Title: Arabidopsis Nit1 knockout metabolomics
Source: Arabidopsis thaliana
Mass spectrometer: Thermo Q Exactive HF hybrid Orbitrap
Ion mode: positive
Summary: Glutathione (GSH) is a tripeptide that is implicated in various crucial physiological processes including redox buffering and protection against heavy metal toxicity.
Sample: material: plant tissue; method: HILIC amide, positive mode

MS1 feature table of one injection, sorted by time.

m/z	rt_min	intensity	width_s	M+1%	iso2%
147.0766	6.07	1.0e6	6	-	-
502.1923	6.07	9.4e5	3	20	-
340.1608	6.07	5.8e5	2	-	-
524.9807	6.07	4.8e5	6	-	-
471.2705	6.08	1.4e6	3	26	-
238.1077	6.08	4.6e5	3	-	-
130.0500	6.09	4.0e6	20	-	-
160.1333	6.09	9.4e5	2	-	-
106.0500	6.09	7.6e5	5	-	-
516.1804	6.09	1.2e6	3	31	-
334.1500	6.09	5.3e5	2	-	-
190.0500	6.10	3.2e6	3	11	-
355.0795	6.10	1.3e6	3	13	-
74.0965	6.10	7.8e5	18	-	-
339.1055	6.10	6.4e5	3	-	-
170.0926	6.11	1.1e6	3	9	-
356.1345	6.12	1.5e6	2	18	-
92.0370	6.12	8.6e5	2	-	-
277.1187	6.12	5.2e5	2	-	-
146.0635	6.13	4.0e6	16	-	-
508.1222	6.13	6.2e5	2	-	-
160.0792	6.13	4.8e5	3	-	-
118.0863	6.13	1.7e6	11	-	-
400.1356	6.13	7.2e5	4	-	-
487.1928	6.13	5.5e5	2	-	-
118.0976	6.14	6.1e5	3	-	-
61.0529	6.15	8.6e5	3	-	-
247.1768	6.15	4.8e5	4	-	-
328.1367	6.16	1.3e6	2	-	-
106.0499	6.16	4.9e5	2	-	-
388.1210	6.17	9.6e5	2	15	12
137.0459	6.17	8.4e5	3	-	-
269.0883	6.17	4.3e5	3	-	-
307.0442	6.17	6.1e5	3	-	-
214.0994	6.17	6.1e5	26	-	-
118.0653	6.18	1.7e6	4	-	-
74.0965	6.18	9.5e5	5	-	-
104.1071	6.18	6.2e5	16	-	-
540.1273	6.19	9.0e5	3	28	9
214.1019	6.19	7.1e5	7	-	-
